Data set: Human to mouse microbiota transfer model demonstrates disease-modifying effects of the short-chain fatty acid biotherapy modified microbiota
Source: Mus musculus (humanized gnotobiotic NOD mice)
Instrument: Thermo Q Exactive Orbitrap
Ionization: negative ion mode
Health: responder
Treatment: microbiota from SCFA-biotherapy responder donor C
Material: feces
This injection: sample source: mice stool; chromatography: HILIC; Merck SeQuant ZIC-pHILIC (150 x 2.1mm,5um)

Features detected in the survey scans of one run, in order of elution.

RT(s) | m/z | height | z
998 | 161.009 | 2.8e5 | -
999 | 162.947 | 1.5e6 | -
999 | 161.952 | 5.1e5 | -
999 | 170.970 | 4.6e5 | -
999 | 222.885 | 4.3e5 | -
999 | 254.873 | 3.4e5 | -
1000 | 154.915 | 2.5e6 | -
1000 | 138.941 | 1.4e6 | -
1000 | 156.939 | 3.8e5 | -
1000 | 262.903 | 3.2e5 | -
1001 | 254.861 | 6.7e5 | -
1001 | 488.309 | 4.7e5 | -
1001 | 358.799 | 4.3e5 | -
1002 | 216.916 | 1.5e6 | -
1002 | 336.818 | 1.3e6 | -
1002 | 276.853 | 6.7e5 | -
1002 | 489.303 | 5.4e5 | -
1002 | 316.079 | 5.3e5 | -
1002 | 97.984 | 3.5e5 | -
1002 | 300.859 | 3.0e5 | -
1002 | 327.142 | 2.4e5 | -
1003 | 292.827 | 7.0e5 | -
1003 | 398.817 | 5.4e5 | -
1003 | 374.773 | 4.7e5 | -
1003 | 310.051 | 3.4e5 | -
1003 | 162.954 | 3.1e5 | -
1003 | 133.004 | 3.1e5 | -
1003 | 260.041 | 2.7e5 | -
1003 | 260.905 | 1.9e6 | -
1003 | 238.859 | 1.6e6 | -
1003 | 280.013 | 7.8e5 | -
1003 | 353.072 | 7.6e5 | -
1003 | 452.332 | 4.0e5 | -
1003 | 139.503 | 3.8e5 | -
1003 | 285.086 | 3.4e5 | -
1004 | 200.903 | 7.7e5 | -
1004 | 320.844 | 5.1e5 | -
1005 | 247.130 | 1.5e6 | 1
1005 | 133.026 | 2.5e5 | -
1006 | 172.917 | 1.9e6 | -
1006 | 141.974 | 6.6e5 | -
1006 | 338.816 | 4.1e5 | -
1006 | 132.998 | 2.7e5 | -
1006 | 351.039 | 2.7e5 | -
1006 | 203.104 | 2.5e5 | -
1007 | 451.329 | 1.3e6 | -
1007 | 229.046 | 3.2e5 | -
1007 | 714.476 | 3.0e5 | -
1008 | 273.062 | 6.7e5 | 1
1009 | 541.117 | 5.7e5 | -
1009 | 116.946 | 2.4e5 | -
1010 | 193.035 | 2.3e6 | 1
1010 | 116.951 | 2.5e5 | -
1011 | 255.075 | 1.2e6 | -
1011 | 525.208 | 2.8e5 | 1
1011 | 715.472 | 2.7e5 | -
1012 | 145.014 | 3.5e5 | -
1012 | 355.031 | 2.5e5 | -
1013 | 487.305 | 1.6e6 | -
1013 | 283.081 | 6.4e5 | -
1013 | 394.184 | 3.5e5 | 1
1013 | 318.095 | 2.3e5 | -
1014 | 713.473 | 6.7e5 | -
1014 | 513.329 | 6.7e5 | -
1014 | 345.214 | 4.7e5 | -
1014 | 279.017 | 3.4e5 | -
1015 | 503.161 | 1.8e6 | 1
1015 | 677.496 | 4.6e5 | -
1015 | 246.129 | 2.6e5 | -
1015 | 345.027 | 2.4e5 | -
1015 | 238.887 | 2.3e5 | -
1018 | 307.072 | 9.9e5 | 1
1018 | 217.035 | 3.4e5 | -
1018 | 360.135 | 2.5e5 | -
1019 | 289.152 | 1.5e6 | 1
1019 | 275.089 | 4.4e5 | -
1019 | 287.052 | 4.2e5 | -
1019 | 544.188 | 3.5e5 | -
1019 | 241.002 | 3.4e5 | -
1020 | 277.140 | 4.4e5 | -
1021 | 263.115 | 4.7e5 | -
1021 | 327.108 | 2.6e5 | -
1022 | 397.209 | 4.4e5 | 1
1023 | 515.125 | 3.3e5 | 1
1024 | 393.058 | 3.5e5 | -
1024 | 301.056 | 3.1e5 | -
1024 | 233.114 | 2.4e5 | -
1025 | 635.203 | 4.7e5 | -
1025 | 739.497 | 3.3e5 | -
1025 | 343.089 | 3.2e5 | 1
1025 | 355.103 | 1.7e6 | 1
1027 | 339.129 | 3.8e5 | -
1028 | 318.150 | 1.8e6 | 1
1028 | 450.209 | 7.6e5 | -
1028 | 797.256 | 5.7e5 | -
1028 | 261.073 | 3.1e5 | -
1028 | 347.121 | 3.1e5 | -
1030 | 299.136 | 5.7e5 | 1
1030 | 703.170 | 3.7e5 | -
1030 | 390.145 | 2.9e5 | -
1031 | 740.494 | 4.2e5 | -
1031 | 405.071 | 2.8e5 | -
1032 | 665.214 | 2.0e6 | 1
1032 | 389.167 | 4.9e5 | 1
1032 | 291.156 | 4.8e5 | -
1032 | 372.105 | 3.9e5 | -
1033 | 400.147 | 6.5e5 | 1
1034 | 438.126 | 3.2e5 | 1
1035 | 325.107 | 7.9e5 | 1
1035 | 333.141 | 3.0e5 | 1
1035 | 191.020 | 2.4e5 | -
1037 | 380.077 | 2.3e5 | -
1038 | 451.191 | 5.0e5 | 1
1039 | 239.056 | 2.0e6 | 1
1041 | 827.267 | 1.1e6 | 1
1042 | 226.036 | 4.5e5 | 1
1042 | 276.072 | 2.8e5 | -
1044 | 345.108 | 4.3e5 | 1
1044 | 1121.362 | 2.6e5 | -
1044 | 458.111 | 2.4e5 | 1
1045 | 275.136 | 7.1e5 | 1
1045 | 959.310 | 4.3e5 | -
1045 | 351.098 | 4.2e5 | -
1045 | 411.108 | 2.4e5 | -
1046 | 420.156 | 2.4e6 | -
1046 | 179.056 | 1.1e6 | 1
1048 | 398.193 | 4.4e5 | 1
1048 | 251.140 | 2.7e5 | -
1049 | 421.159 | 4.8e5 | -
1050 | 381.108 | 2.2e6 | 1
1050 | 341.109 | 4.2e5 | 1
1050 | 278.045 | 3.2e5 | 1
1051 | 989.320 | 6.6e5 | 1
1051 | 190.051 | 3.5e5 | 2
1051 | 198.041 | 2.5e5 | -
1052 | 265.156 | 2.5e5 | -
1056 | 1151.373 | 3.1e5 | -
1057 | 275.089 | 2.8e5 | -
1059 | 241.060 | 5.1e5 | 1
1061 | 225.086 | 5.8e5 | 1
1061 | 233.114 | 5.5e5 | 1
1061 | 456.136 | 4.2e5 | -
1062 | 319.162 | 1.4e6 | 1
1063 | 251.023 | 5.6e5 | 1
1064 | 213.007 | 3.6e5 | -
1065 | 305.034 | 1.5e6 | 1
1068 | 278.968 | 3.1e5 | -
1069 | 205.035 | 2.5e5 | -
1070 | 262.994 | 5.5e5 | -
1071 | 454.205 | 2.0e6 | 1
1071 | 96.970 | 7.0e5 | -
1072 | 305.147 | 3.8e5 | -
1072 | 377.168 | 3.3e5 | 1
1073 | 405.071 | 3.4e5 | -
1074 | 387.060 | 9.5e5 | 1
1075 | 246.062 | 6.6e5 | 1
1077 | 225.040 | 3.9e5 | 1
1077 | 379.093 | 3.1e5 | -
1077 | 386.084 | 2.6e5 | 1
1078 | 178.966 | 5.0e5 | -
1078 | 369.067 | 4.2e5 | 1
1080 | 152.986 | 6.5e5 | -
1080 | 249.004 | 2.4e5 | 1
1083 | 262.057 | 6.3e5 | 1
1083 | 380.077 | 3.9e5 | 1
1087 | 479.199 | 7.2e5 | -
1088 | 189.088 | 9.2e5 | 1
1089 | 243.018 | 8.2e5 | -
1089 | 199.969 | 3.7e5 | -
1090 | 225.007 | 8.2e5 | 1
1093 | 381.108 | 6.4e5 | 1
1093 | 359.125 | 5.6e5 | 1
1093 | 339.087 | 3.3e5 | 1
1095 | 514.325 | 1.2e6 | -
1097 | 244.167 | 8.6e5 | 1
1099 | 515.328 | 3.4e5 | -
1101 | 168.981 | 7.9e5 | 1
1103 | 357.139 | 4.9e5 | 1
1104 | 96.970 | 5.9e5 | -
1104 | 241.002 | 3.2e5 | -
1108 | 172.958 | 2.8e5 | -
1109 | 244.046 | 4.2e5 | 1
1109 | 297.065 | 3.1e5 | 1
1118 | 205.035 | 3.4e5 | -
1119 | 173.009 | 1.0e6 | -
1119 | 281.031 | 5.1e5 | 1
1120 | 96.969 | 5.7e5 | -
1120 | 268.046 | 3.6e5 | -
1120 | 129.019 | 3.2e5 | -
1121 | 358.089 | 4.0e5 | -
1121 | 188.056 | 3.1e5 | -
1122 | 88.988 | 4.7e5 | -
1123 | 279.018 | 9.3e5 | -
1123 | 220.976 | 7.8e5 | -
1123 | 182.997 | 5.7e5 | -
1123 | 301.023 | 5.3e5 | 1
1123 | 111.009 | 3.1e5 | -
1123 | 222.992 | 2.8e5 | -
1124 | 88.988 | 6.3e5 | -
1125 | 260.041 | 4.4e5 | -
